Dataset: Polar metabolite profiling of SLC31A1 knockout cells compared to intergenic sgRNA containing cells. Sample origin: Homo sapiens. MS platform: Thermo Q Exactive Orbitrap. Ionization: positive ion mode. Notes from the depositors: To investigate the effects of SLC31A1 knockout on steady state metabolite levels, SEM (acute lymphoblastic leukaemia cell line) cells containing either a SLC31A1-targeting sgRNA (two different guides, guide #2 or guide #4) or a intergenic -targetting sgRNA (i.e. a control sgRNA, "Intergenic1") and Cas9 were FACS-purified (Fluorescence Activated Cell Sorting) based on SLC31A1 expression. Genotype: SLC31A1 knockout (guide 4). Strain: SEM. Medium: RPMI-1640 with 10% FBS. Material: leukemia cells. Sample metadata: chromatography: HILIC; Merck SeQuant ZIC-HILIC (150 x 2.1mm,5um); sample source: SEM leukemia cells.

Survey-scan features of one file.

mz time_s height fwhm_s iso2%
72.044 385 4.6e6 13 -
125.071 387 1.1e7 22 -
205.118 387 3.1e6 23 -
102.055 388 1.9e8 16 -
120.065 388 1.1e8 39 -
138.076 388 8.4e6 38 -
90.055 388 5.4e6 26 -
167.081 388 2.7e6 78 -
123.055 388 2.3e6 17 -
84.044 389 6.8e6 38 -
72.044 389 4.8e6 9 -
83.060 389 3.1e6 194 -
143.081 391 1.8e7 34 -
103.058 392 8.6e6 24 -
223.100 392 6.3e6 17 -
102.055 395 1.9e8 14 -
217.082 395 2.3e6 18 -
119.082 396 8.5e6 30 -
141.066 398 1.8e8 13 -
159.076 398 1.5e8 13 1
123.055 398 1.5e7 10 -
191.103 404 1.1e7 64 -
276.107 405 6.5e6 20 3
129.066 406 6.0e6 5 -
247.129 408 3.6e6 13 -
219.097 411 2.8e6 12 -
129.066 412 1.4e7 8 -
161.092 412 6.4e6 28 -
213.087 413 5.2e6 14 -
186.076 414 7.9e6 12 -
227.102 414 5.4e6 14 -
180.065 414 2.8e6 8 -
280.139 414 2.3e6 9 -
198.076 415 7.5e6 9 4
130.050 415 2.7e6 10 -
201.087 416 1.3e7 15 -
226.071 416 7.7e6 9 -
230.066 416 7.3e6 9 -
286.092 416 3.0e6 10 -
228.086 416 2.7e6 14 -
220.081 416 2.7e6 17 -
199.071 416 2.3e6 9 -
109.040 416 2.3e6 8 -
154.050 418 8.0e7 9 1
260.076 418 2.3e7 8 2
126.055 418 1.7e7 8 2
149.071 418 1.5e7 9 -
204.087 418 1.4e7 13 -
136.039 418 7.2e6 8 -
127.050 418 6.2e6 8 -
125.035 418 3.4e6 9 -
243.097 418 2.9e6 28 -
143.045 418 2.4e6 9 -
256.081 418 2.4e6 13 -
184.060 419 5.6e6 10 -
190.107 419 2.7e6 20 -
157.061 420 9.3e7 15 1
139.050 420 9.1e7 9 -
121.040 420 8.9e6 9 -
156.065 420 4.8e6 16 -
231.097 421 7.1e6 15 -
104.071 421 3.3e6 38 -
185.056 421 2.4e6 9 -
202.119 422 2.1e7 17 -
158.045 422 2.8e6 11 -
183.076 423 8.5e6 13 -
214.071 426 5.3e6 15 -
292.113 426 2.3e6 14 -
170.092 427 1.3e7 12 -
124.087 427 2.8e6 17 -
261.108 428 4.7e6 31 -
118.086 429 1.8e7 13 -
124.100 430 1.8e7 12 -
77.091 430 7.1e6 12 -
72.081 430 2.6e6 9 -
132.066 431 2.3e7 21 -
150.076 431 1.2e7 15 -
140.034 431 7.2e6 10 -
246.097 433 6.8e6 17 -
215.103 433 6.1e6 14 -
221.113 434 4.2e7 24 1
116.071 434 3.2e7 3 -
222.097 435 1.3e8 15 1
120.065 435 8.5e7 15 -
244.079 436 9.2e6 14 -
122.084 437 2.7e7 5 -
171.076 437 4.9e6 13 -
189.087 438 2.3e7 13 -
117.074 438 1.5e7 6 -
213.087 438 1.3e7 12 -
155.045 439 2.8e6 12 -
116.066 442 3.5e6 9 -
75.075 443 5.9e6 13 -
229.082 443 5.6e6 17 -
116.071 444 5.3e8 14 -
122.084 444 8.5e7 12 -
70.065 444 1.3e7 13 -
121.081 444 3.1e6 13 -
184.060 448 2.0e8 13 1
173.056 448 2.7e7 13 1
